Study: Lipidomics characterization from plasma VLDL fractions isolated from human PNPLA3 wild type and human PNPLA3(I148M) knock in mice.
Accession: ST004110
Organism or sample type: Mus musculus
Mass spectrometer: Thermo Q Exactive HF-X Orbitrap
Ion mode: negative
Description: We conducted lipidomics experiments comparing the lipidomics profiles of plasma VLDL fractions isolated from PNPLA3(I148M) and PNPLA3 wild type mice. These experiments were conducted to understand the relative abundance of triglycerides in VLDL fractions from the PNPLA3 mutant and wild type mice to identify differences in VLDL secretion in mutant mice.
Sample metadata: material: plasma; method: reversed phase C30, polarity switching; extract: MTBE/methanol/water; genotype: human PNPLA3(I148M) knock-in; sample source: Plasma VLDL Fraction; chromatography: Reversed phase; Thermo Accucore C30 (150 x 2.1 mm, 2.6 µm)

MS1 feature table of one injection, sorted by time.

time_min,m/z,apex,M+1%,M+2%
19.20,227.0281,8.8e4,-,-
19.20,513.4516,7.7e4,-,-
19.20,425.4005,7.6e4,-,-
19.20,500.4389,7.6e4,-,-
19.20,301.5267,6.9e4,-,-
19.21,300.0814,1.0e5,-,-
19.21,719.5871,7.8e4,-,-
19.22,541.4832,6.9e4,-,-
19.24,278.1109,1.1e5,-,-
19.24,208.0725,9.6e4,-,-
19.24,248.7294,8.3e4,-,-
19.24,550.9448,7.9e4,-,-
19.24,758.9429,6.9e4,-,-
19.25,292.0903,1.0e5,-,-
19.25,386.1301,7.7e4,-,-
19.25,584.5332,6.3e4,-,-
19.27,219.0983,8.7e4,-,-
19.27,736.5853,6.8e4,-,-
19.27,208.0492,4.6e4,-,-
19.28,656.8232,9.0e4,-,-
19.28,457.1668,8.6e4,-,-
19.28,247.9833,8.2e4,-,-
19.28,225.8970,7.2e4,-,-
19.28,582.9083,6.5e4,-,-
19.30,485.4200,5.9e4,-,-
19.31,701.5846,1.2e5,-,-
19.31,358.0866,8.7e4,-,-
19.31,640.8101,7.7e4,-,-
19.33,536.8640,6.8e4,-,-
19.33,361.1483,6.0e4,-,-
19.34,224.8509,1.6e5,-,-
19.34,371.9015,1.1e5,-,-
19.37,280.0899,1.2e5,-,-
19.37,654.8261,1.0e5,-,-
19.37,313.0468,8.5e4,-,-
19.39,374.9069,8.3e4,-,-
19.40,264.9342,9.3e4,-,-
19.40,554.8739,9.2e4,-,-
19.40,731.6222,7.9e4,-,-
19.40,642.8070,6.6e4,-,-
19.40,525.4709,5.2e4,-,-
19.42,427.1563,6.1e4,-,-
19.43,524.5138,9.4e4,-,-
19.45,278.1109,1.1e5,-,-
19.46,798.6069,9.8e4,-,-
19.46,229.1082,5.5e4,-,-
19.48,285.9091,1.0e5,-,-
19.48,439.8889,9.5e4,-,-
19.48,595.5679,8.7e4,-,-
19.48,543.0274,6.6e4,-,-
19.49,306.9193,1.1e5,-,-
19.49,317.9655,8.7e4,-,-
19.50,250.1590,1.1e5,-,-
19.50,247.7960,8.7e4,-,-
19.50,250.9642,7.9e4,-,-
19.54,301.5234,6.6e4,-,-
19.54,569.5145,5.5e4,-,-
19.55,224.8555,1.6e5,-,-
19.55,428.1016,9.8e4,-,-
19.55,538.9264,9.0e4,-,-
19.55,331.1126,7.4e4,-,-
19.55,212.9876,6.9e4,-,-
19.55,457.1670,6.6e4,-,-
19.55,623.5983,6.5e4,-,-
19.55,525.4706,6.4e4,-,-
19.57,584.5333,9.2e4,-,-
19.57,482.9571,8.8e4,-,-
19.57,511.4733,8.2e4,-,-
19.58,248.7297,9.2e4,-,-
19.58,540.8576,8.0e4,-,-
19.59,467.9480,8.6e4,-,-
19.59,346.9971,5.7e4,-,-
19.61,550.8803,6.1e4,-,-
19.62,567.5365,1.2e5,-,-
19.62,329.1583,1.2e5,-,-
19.62,654.8259,9.3e4,-,-
19.62,225.8969,8.1e4,-,-
19.62,656.8864,7.8e4,-,-
19.64,455.4112,8.4e4,-,-
19.65,262.9895,8.4e4,-,-
19.65,472.9362,5.2e4,-,-
19.67,212.9106,1.0e5,-,-
19.67,203.0204,6.7e4,-,-
19.67,552.9431,6.5e4,-,-
19.68,348.8698,1.4e5,-,-
19.68,513.4516,7.3e4,-,-
19.70,249.0095,1.4e5,-,-
19.70,568.8926,9.5e4,-,-
19.70,266.9103,9.2e4,-,-
19.70,345.9829,5.6e4,-,-
19.71,471.1464,6.5e4,-,-
19.73,371.1687,9.0e4,-,-
19.73,247.9835,6.0e4,-,-
19.74,838.9481,1.5e5,-,-
19.74,250.9643,8.8e4,-,-
19.74,920.9514,8.0e4,-,-
19.76,756.9453,1.2e5,-,-
19.76,294.1793,8.6e4,-,-
19.76,524.5137,7.4e4,-,-
19.77,243.0603,1.1e5,-,-
19.77,241.0946,1.0e5,-,-
19.77,1011.8732,8.2e4,-,-
19.77,427.1561,8.1e4,-,-
19.77,323.0360,6.6e4,-,-
19.80,484.9546,8.9e4,-,-
19.81,249.1164,9.9e4,-,-
19.81,656.8227,9.2e4,-,-
19.81,219.0984,8.7e4,-,-
19.81,367.9071,7.5e4,-,-
19.81,301.5261,7.5e4,-,-
19.81,667.6240,5.6e4,-,-
19.83,203.0204,7.5e4,-,-
19.84,536.8636,9.2e4,-,-
19.86,624.8608,7.8e4,-,-
19.86,442.8944,6.9e4,-,-
19.87,536.9292,1.2e5,-,-
19.87,772.9580,1.1e5,-,-
19.87,248.8275,1.0e5,-,-
19.87,425.4004,9.1e4,-,-
19.87,247.7960,8.6e4,-,-
19.87,552.5455,8.5e4,-,-
19.89,552.9427,8.1e4,-,-
19.89,511.4734,6.6e4,-,-
19.90,224.8512,1.7e5,-,-
19.90,701.5845,1.1e5,-,-
19.90,249.1195,8.9e4,-,-
19.90,513.4517,8.8e4,-,-
19.92,421.9425,8.9e4,-,-
19.93,224.8551,1.6e5,-,-
19.93,400.1086,6.3e4,-,-
19.93,485.1616,6.2e4,-,-
19.95,654.8255,7.1e4,-,-
19.95,238.0078,6.8e4,-,-
19.96,212.9877,1.1e5,-,-
19.96,362.8759,9.4e4,-,-
19.96,346.9975,8.5e4,-,-
19.96,285.9673,7.7e4,-,-
19.96,257.1256,7.3e4,-,-
19.99,346.8722,2.1e5,-,-
19.99,498.7851,2.0e5,-,-
19.99,248.9368,1.6e5,-,-
19.99,348.8697,1.6e5,-,-
19.99,225.8969,7.2e4,-,-
20.00,232.9318,9.3e4,-,-
20.02,367.9071,6.5e4,-,-
20.02,485.4206,6.4e4,-,-
20.05,266.9105,1.1e5,-,-
20.05,294.1794,9.3e4,-,-
20.05,244.1066,9.2e4,-,-
20.05,372.1267,8.5e4,-,-
20.05,466.9450,5.6e4,-,-
20.05,607.6041,5.1e4,-,-
20.06,248.7295,1.0e5,-,-
20.06,264.9343,9.1e4,-,-
20.06,541.4830,8.4e4,-,-
20.06,524.5132,7.5e4,-,-
20.08,304.1266,8.8e4,-,-
20.08,249.2140,8.0e4,-,-
20.09,537.5258,1.9e5,-,-
20.09,709.6474,1.1e5,-,-
20.09,292.0901,9.7e4,-,-
20.09,743.5960,9.1e4,-,-
20.09,569.5144,7.4e4,-,-
20.11,840.9459,1.2e5,-,-
20.11,719.5865,8.4e4,-,-
20.12,639.5930,1.1e5,-,-
20.12,249.1169,9.6e4,-,-
20.12,231.0484,9.4e4,-,-
20.12,230.0976,8.7e4,-,-
20.12,262.9896,8.7e4,-,-
20.12,539.5050,7.6e4,-,-
20.14,731.6226,1.0e5,-,-
20.14,457.1665,8.1e4,-,-
20.14,362.9413,8.0e4,-,-
20.14,314.1090,7.5e4,-,-
20.14,331.1125,6.1e4,-,-
20.17,213.0991,6.8e4,-,-
20.18,219.0983,9.0e4,-,-
20.18,552.9425,7.8e4,-,-
20.18,203.0205,6.9e4,-,-
20.18,506.8706,6.6e4,-,-
20.18,640.8105,6.3e4,-,-
20.18,920.9509,5.8e4,-,-
20.19,595.5679,1.1e5,-,-
20.19,296.9820,7.0e4,-,-
20.19,421.9424,6.3e4,-,-
20.21,262.1239,1.1e5,-,-
20.21,317.9655,1.0e5,-,-
20.21,485.4202,9.8e4,-,-
20.21,253.0891,8.0e4,-,-
20.21,375.1640,6.8e4,-,-
20.21,342.0532,5.8e4,-,-
20.22,798.6077,9.2e4,-,-
20.22,736.5856,9.1e4,-,-
20.22,334.0261,6.5e4,-,-
20.25,245.9888,9.0e4,-,-
20.27,343.1737,8.2e4,-,-
20.27,204.9699,7.6e4,-,-
20.28,264.9343,1.1e5,-,-
20.28,758.9429,7.9e4,-,-
